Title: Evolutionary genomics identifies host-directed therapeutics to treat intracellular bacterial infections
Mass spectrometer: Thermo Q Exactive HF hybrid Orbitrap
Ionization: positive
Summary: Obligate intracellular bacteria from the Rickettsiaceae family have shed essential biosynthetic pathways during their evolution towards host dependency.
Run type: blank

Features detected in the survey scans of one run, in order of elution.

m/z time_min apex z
487.392 10.91 8.2e4 -
553.459 10.91 7.9e4 -
694.718 10.91 2.2e5 -
317.069 10.91 1.1e5 -
308.861 10.91 1.0e5 -
681.706 10.91 9.5e4 -
223.169 10.91 8.8e4 -
604.538 10.91 7.2e4 -
448.290 10.91 7.2e4 -
895.852 10.92 2.7e5 -
648.557 10.92 8.2e4 -
563.467 10.92 7.9e4 -
547.472 10.92 7.3e4 -
316.256 10.92 7.2e4 -
829.726 10.93 3.5e5 1
908.862 10.93 3.5e5 1
250.257 10.93 1.3e5 -
355.247 10.93 9.0e4 -
906.845 10.94 3.1e5 -
918.843 10.94 2.4e5 1
404.264 10.94 1.0e5 -
415.211 10.94 8.9e4 -
394.233 10.94 8.8e4 -
372.320 10.94 8.3e4 -
894.848 10.94 4.5e5 -
475.414 10.94 4.4e5 1
857.748 10.94 2.2e5 -
863.789 10.94 2.2e5 -
419.351 10.94 1.8e5 -
888.801 10.94 1.8e5 -
327.078 10.94 1.6e5 -
243.942 10.94 1.6e5 -
567.574 10.94 1.3e5 -
369.224 10.94 1.3e5 -
228.196 10.94 1.3e5 -
435.394 10.94 1.1e5 -
425.366 10.95 2.8e5 -
420.319 10.95 2.6e5 -
779.593 10.95 2.2e5 -
921.615 10.95 2.0e5 1
507.424 10.95 1.8e5 -
331.203 10.95 1.4e5 -
339.345 10.95 1.3e5 -
834.754 10.95 1.2e5 -
251.047 10.95 1.2e5 -
494.441 10.95 7.8e4 -
315.253 10.96 3.8e5 -
333.575 10.96 2.2e5 -
587.548 10.96 2.0e5 -
907.850 10.96 1.8e5 -
594.601 10.96 1.8e5 -
682.640 10.96 1.8e5 -
658.652 10.96 1.7e5 -
966.733 10.96 1.6e5 -
1315.291 10.96 1.5e5 -
1539.398 10.96 1.4e5 1
305.179 10.96 1.4e5 -
313.192 10.96 1.3e5 -
1318.303 10.97 4.4e5 1
334.199 10.97 3.6e5 -
257.226 10.97 3.1e5 -
271.146 10.97 2.3e5 -
333.336 10.97 1.9e5 -
820.738 10.97 1.8e5 -
380.337 10.97 1.5e5 -
581.497 10.97 1.4e5 -
846.754 10.97 1.3e5 -
263.149 10.97 1.3e5 -
932.863 10.97 4.4e5 1
603.534 10.97 3.1e5 -
1354.252 10.97 3.0e5 1
897.731 10.97 3.0e5 1
917.829 10.97 2.5e5 -
823.758 10.97 2.0e5 -
1423.255 10.97 1.7e5 1
370.341 10.97 1.6e5 -
333.826 10.97 1.6e5 -
362.194 10.97 1.5e5 -
361.342 10.97 1.0e5 -
263.269 10.98 3.0e5 -
759.772 10.98 2.4e5 -
394.353 10.98 2.3e5 -
928.831 10.98 2.3e5 -
259.242 10.98 2.2e5 -
745.755 10.98 2.1e5 -
458.420 10.98 1.9e5 -
1361.350 10.98 1.6e5 1
233.226 10.98 1.4e5 -
549.487 10.98 1.4e5 -
471.452 10.98 1.1e5 -
353.316 10.98 1.1e5 -
392.287 10.99 4.5e5 -
243.211 10.99 4.0e5 -
423.283 10.99 2.8e5 -
699.596 10.99 2.8e5 1
287.273 10.99 2.5e5 -
958.879 10.99 1.9e5 -
333.587 10.99 1.8e5 -
247.242 10.99 1.8e5 -
678.688 10.99 1.7e5 -
229.195 10.99 1.7e5 -
385.379 10.99 1.7e5 -
287.149 10.99 1.6e5 -
333.836 10.99 1.2e5 -
223.169 10.99 1.0e5 -
373.184 10.99 1.0e5 -
371.315 11.00 3.9e5 -
221.222 11.00 3.1e5 -
333.324 11.00 2.5e5 -
1331.309 11.00 2.4e5 -
374.254 11.00 1.7e5 -
273.257 11.00 1.2e5 -
302.141 11.00 8.2e4 -
778.589 11.00 4.1e5 -
838.786 11.00 2.5e5 1
305.157 11.00 2.2e5 -
930.846 11.00 1.8e5 -
695.722 11.00 1.5e5 -
529.461 11.00 1.4e5 -
667.690 11.01 4.6e5 -
682.487 11.01 2.9e5 -
662.949 11.01 2.4e5 -
929.834 11.01 1.6e5 -
647.459 11.01 1.4e5 -
226.951 11.01 1.4e5 -
680.703 11.02 2.7e5 -
800.716 11.02 2.2e5 -
469.393 11.02 1.5e5 -
879.740 11.02 1.1e5 -
416.373 11.03 9.0e4 -
436.342 11.03 8.4e4 -
681.706 11.04 1.2e5 -
654.678 11.04 9.5e4 -
494.359 11.04 7.8e4 -
304.300 11.04 7.5e4 -
786.700 11.05 2.1e5 1
588.552 11.05 7.8e4 -
400.248 11.05 7.4e4 -
853.726 11.05 7.3e4 -
1576.427 11.09 1.2e5 1
687.443 11.09 9.2e4 -
866.811 11.10 8.5e4 -
553.459 11.11 9.0e4 -
1572.428 11.11 1.0e5 1
350.233 11.11 7.3e4 -
870.760 11.12 8.2e4 -
924.859 11.13 1.1e5 1
864.802 11.14 3.4e5 1
376.233 11.14 9.6e4 -
890.817 11.14 4.4e5 1
895.773 11.14 1.7e5 -
869.757 11.14 1.2e5 -
896.776 11.16 1.3e5 -
576.507 11.16 7.8e4 -
975.914 11.16 7.6e4 -
438.260 11.19 7.3e4 -
332.290 11.21 2.9e5 -
441.297 11.21 2.1e5 -
335.880 11.27 1.0e5 -
645.498 11.28 7.1e4 -
333.294 11.28 7.0e4 -
328.011 11.29 7.2e4 -
436.399 11.30 7.9e4 -
964.918 11.32 1.3e5 -
881.830 11.32 1.0e5 -
309.131 11.32 9.5e4 -
569.433 11.32 9.5e4 -
921.864 11.32 8.3e4 -
935.804 11.32 7.1e4 -
948.895 11.33 3.6e5 1
989.930 11.33 2.6e5 1
857.757 11.33 2.2e5 1
962.910 11.34 4.4e5 1
936.894 11.34 1.6e5 1
922.879 11.34 1.2e5 1
974.911 11.34 2.6e5 1
945.860 11.34 1.5e5 -
930.849 11.34 1.5e5 1
899.745 11.34 1.2e5 1
988.927 11.35 3.6e5 -
919.847 11.35 1.7e5 1
496.385 11.35 7.8e4 -
760.581 11.36 7.3e4 -
442.301 11.37 7.6e4 -
473.265 11.38 1.7e5 -
709.515 11.39 1.4e5 -
442.401 11.39 7.4e4 -
273.167 11.40 1.2e5 -
441.210 11.42 1.1e5 -
576.507 11.42 7.6e4 -
553.460 11.42 7.5e4 -
443.334 11.43 1.3e5 -
606.554 11.43 8.0e4 -
732.549 11.44 8.3e4 -
722.508 11.45 2.7e5 -
952.890 11.45 9.8e4 -
866.817 11.47 1.1e5 -
443.359 11.47 2.1e5 -
892.832 11.47 1.7e5 -
471.427 11.47 7.0e4 -
